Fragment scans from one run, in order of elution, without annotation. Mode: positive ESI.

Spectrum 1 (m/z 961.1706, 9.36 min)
(961.1703, 100) / (959.6580, 15) / (958.1839, 7) / (958.6948, 6) / (175.1328, 3) / (959.1947, 2)
(621.4260, 2) / (957.6867, 2) / (117.0904, 2) / (679.4645, 1) / (101.0955, 1) / (349.2560, 1)
(233.1744, 1) / (737.5126, 1) / (795.5506, 1) / (389.2426, 1) / (957.1760, 1) / (291.2217, 1)

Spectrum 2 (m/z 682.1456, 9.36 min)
(117.0898, 100) / (233.1737, 73) / (175.1330, 64) / (99.0786, 49) / (244.1666, 47) / (678.4481, 46)
(166.1294, 46) / (108.0833, 43) / (273.1892, 41) / (663.1243, 38) / (137.1055, 37) / (195.1517, 37)
(186.1235, 34) / (191.1326, 33) / (215.1538, 30) / (678.6904, 30) / (679.4653, 30) / (447.2997, 30)

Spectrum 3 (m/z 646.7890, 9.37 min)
(108.0842, 100) / (117.0905, 68) / (175.1318, 66) / (233.1748, 57) / (99.0792, 50) / (244.1660, 48)
(563.3746, 47) / (215.1495, 44) / (505.3278, 44) / (137.1055, 44) / (186.1241, 44) / (247.8311, 35)
(273.1865, 34) / (166.1262, 33) / (447.2903, 32) / (101.0949, 31) / (389.2458, 30) / (286.8584, 29)

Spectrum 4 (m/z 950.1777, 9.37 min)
(273.1881, 100) / (621.4232, 91) / (946.1459, 91) / (117.0897, 89) / (679.4631, 87) / (946.6450, 81)
(233.1741, 71) / (737.5002, 67) / (302.2065, 66) / (795.5440, 65) / (244.1664, 65) / (115.0733, 59)
(331.2310, 57) / (215.1469, 51) / (175.1308, 51) / (853.5891, 47) / (447.2940, 45) / (360.2498, 44)

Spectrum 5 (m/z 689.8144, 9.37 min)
(117.0892, 100) / (108.0854, 62) / (175.1344, 59) / (233.1747, 43) / (99.0792, 41) / (687.1198, 36)
(115.0748, 36) / (686.7864, 33) / (101.0930, 33) / (137.1068, 32) / (81.0296, 29) / (215.1472, 27)
(687.4624, 26) / (243.1585, 25) / (302.2079, 22) / (166.1263, 21) / (511.3354, 20) / (282.1892, 20)

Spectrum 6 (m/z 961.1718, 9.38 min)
(961.1696, 100) / (959.6590, 11) / (958.6954, 4) / (958.1912, 3) / (959.1970, 3) / (233.1811, 2)
(175.1352, 2) / (679.4690, 2) / (447.2912, 1) / (117.0888, 1) / (313.2025, 1) / (505.3315, 1)
(621.4145, 1) / (389.2438, 1) / (99.0828, 1) / (796.5565, 1) / (563.3744, 1) / (101.0948, 1)

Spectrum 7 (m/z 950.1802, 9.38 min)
(117.0898, 100) / (621.4177, 93) / (244.1655, 85) / (795.5449, 84) / (273.1882, 80) / (946.1399, 75)
(302.2079, 69) / (331.2273, 66) / (175.1326, 61) / (737.4974, 60) / (853.5831, 59) / (563.3784, 58)
(215.1452, 56) / (679.4623, 54) / (99.0786, 51) / (505.3440, 50) / (186.1227, 50) / (157.1229, 45)

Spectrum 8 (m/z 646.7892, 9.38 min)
(117.0900, 100) / (233.1745, 92) / (621.4169, 81) / (447.2898, 72) / (175.1342, 69) / (215.1467, 67)
(87.0415, 59) / (99.0788, 55) / (186.1201, 53) / (563.3744, 46) / (389.2491, 43) / (305.8726, 43)
(267.1782, 41) / (505.3341, 41) / (157.1201, 41) / (273.1879, 41) / (244.1641, 38) / (81.0283, 36)

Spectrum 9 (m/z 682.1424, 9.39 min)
(117.0910, 100) / (108.0845, 99) / (175.1321, 98) / (233.1755, 79) / (137.1050, 70) / (99.0786, 59)
(101.0948, 51) / (115.0742, 50) / (273.1879, 43) / (215.1496, 41) / (87.0417, 40) / (186.1239, 40)
(505.3404, 37) / (157.1208, 37) / (680.4716, 32) / (81.0289, 32) / (679.4497, 32) / (166.1283, 32)

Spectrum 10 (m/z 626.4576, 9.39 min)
(623.0325, 100) / (624.0339, 27) / (117.0901, 23) / (175.1328, 19) / (233.1752, 16) / (108.0849, 16)
(541.0054, 11) / (137.1081, 8) / (115.0751, 6) / (166.1268, 6) / (99.0789, 6) / (623.4130, 5)
(87.0434, 4) / (622.0159, 4) / (101.0932, 4) / (204.1506, 4) / (267.9469, 4) / (118.0942, 3)

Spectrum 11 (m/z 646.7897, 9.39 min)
(175.1335, 100) / (117.0896, 87) / (267.1768, 84) / (505.3347, 76) / (108.0848, 65) / (115.0745, 60)
(438.2837, 58) / (247.8284, 57) / (563.3810, 57) / (305.8688, 57) / (286.8570, 56) / (409.2703, 55)
(621.4211, 54) / (273.1903, 46) / (380.2477, 46) / (447.2935, 43) / (87.0422, 43) / (186.1241, 43)

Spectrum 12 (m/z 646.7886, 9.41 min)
(117.0902, 100) / (389.2510, 94) / (267.1804, 88) / (505.3322, 84) / (175.1329, 81) / (563.3743, 81)
(447.2953, 76) / (438.2891, 72) / (621.4175, 61) / (99.0809, 54) / (157.1226, 51) / (186.1226, 50)
(233.1782, 50) / (643.7716, 49) / (371.2388, 48) / (325.2210, 47) / (554.3712, 47) / (108.0854, 47)
